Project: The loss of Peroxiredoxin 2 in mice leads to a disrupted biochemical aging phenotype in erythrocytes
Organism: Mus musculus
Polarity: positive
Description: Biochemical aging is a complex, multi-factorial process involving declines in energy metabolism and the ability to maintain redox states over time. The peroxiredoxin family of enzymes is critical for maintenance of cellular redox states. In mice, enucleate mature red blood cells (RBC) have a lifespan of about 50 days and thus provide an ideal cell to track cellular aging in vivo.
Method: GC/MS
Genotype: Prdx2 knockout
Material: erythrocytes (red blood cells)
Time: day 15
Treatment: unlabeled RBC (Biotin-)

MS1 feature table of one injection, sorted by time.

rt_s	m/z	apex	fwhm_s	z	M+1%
338	100.5	9.6e4	2	-	-
338	150.3	9.3e4	2	-	-
338	266.2	8.9e4	2	-	-
338	175.1	8.8e4	1	-	-
338	145.2	8.4e4	1	-	-
338	168.0	8.3e4	1	-	-
338	56.1	8.1e4	2	-	-
338	70.1	7.7e4	1	-	-
338	58.1	7.3e4	3	-	-
338	189.4	6.2e4	2	-	-
338	281.2	2.0e5	2	-	-
338	151.2	1.9e5	2	-	-
338	59.1	1.1e5	1	-	-
338	282.2	9.0e4	1	-	-
339	265.4	6.2e4	2	-	-
339	71.0	6.1e4	3	-	-
340	96.0	1.0e5	2	-	-
340	132.7	8.6e4	1	-	-
341	58.0	8.1e4	2	-	-
341	59.1	8.2e4	2	-	-
341	208.1	1.5e5	3	-	-
341	56.1	8.8e4	3	-	-
341	117.0	6.3e4	2	-	-
342	70.2	7.0e4	1	-	-
342	98.1	6.4e4	1	-	-
342	193.1	6.3e4	2	-	-
342	86.2	9.6e4	1	-	-
343	78.2	7.2e4	1	-	-
343	218.2	6.4e4	1	-	-
344	96.2	7.3e4	2	-	-
344	206.4	9.0e4	2	-	-
344	209.1	8.9e4	2	-	-
345	130.0	2.7e5	1	-	-
345	145.9	1.1e5	2	-	-
345	149.1	7.5e4	6	-	-
345	55.1	6.4e4	1	-	-
345	57.1	6.4e4	2	-	-
345	174.1	1.6e5	1	-	-
345	202.1	1.4e5	1	-	-
345	133.0	8.1e4	2	-	-
345	130.6	7.7e4	2	-	-
345	221.2	7.2e4	1	-	-
345	193.2	6.8e4	2	-	-
346	205.9	6.9e4	1	-	-
346	280.9	1.0e5	1	-	-
346	95.9	8.1e4	1	-	-
347	193.2	6.2e4	1	-	-
347	281.1	1.8e5	2	-	-
348	255.1	1.5e5	1	1	8
348	210.1	8.4e4	2	-	-
348	149.2	7.3e4	3	-	-
348	188.2	1.1e5	2	-	-
348	71.6	8.8e4	1	-	-
348	189.1	7.0e4	2	-	-
348	66.1	8.2e4	4	-	-
349	253.3	1.2e5	1	-	-
349	173.1	8.8e4	1	-	-
349	172.5	8.4e4	1	-	-
349	96.0	7.2e4	2	-	-
349	190.3	6.1e4	4	-	-
350	146.2	9.4e4	5	-	-
350	191.1	1.1e5	1	-	-
351	68.8	1.0e5	1	-	-
352	66.0	6.4e4	2	-	-
353	96.1	7.2e4	3	-	-
354	149.2	7.4e4	2	-	-
355	188.3	8.1e4	3	-	-
356	72.1	1.2e5	2	-	-
356	209.1	9.7e4	4	-	-
356	206.5	1.4e5	1	-	-
357	193.2	7.0e4	2	-	-
359	99.1	1.4e5	2	-	-
359	170.2	8.7e4	2	-	-
359	187.3	8.4e4	1	-	-
359	87.2	8.0e4	2	-	-
359	117.4	6.5e4	5	-	-
359	66.0	1.3e5	3	-	-
359	133.0	1.0e5	3	-	-
359	131.1	1.0e5	3	-	-
360	74.1	2.7e5	2	-	-
360	188.3	2.3e5	1	-	-
360	72.1	1.6e5	3	-	-
360	145.2	1.2e5	1	-	-
360	59.1	8.9e4	2	-	-
360	78.1	8.6e4	1	-	-
360	100.1	8.4e4	2	-	-
360	70.0	7.7e4	2	-	-
360	130.1	1.9e5	2	-	-
360	131.9	6.3e4	2	-	-
360	68.2	6.2e4	1	-	-
360	66.2	9.5e4	2	-	-
361	96.1	8.0e4	3	-	-
362	163.1	8.1e4	1	-	-
362	192.2	2.8e5	1	-	-
362	191.1	1.9e5	2	-	-
362	52.1	8.1e4	1	-	-
362	95.1	7.7e4	1	-	-
362	136.3	1.0e5	1	-	-
362	179.3	9.2e4	1	-	-
363	51.1	6.3e4	2	-	-
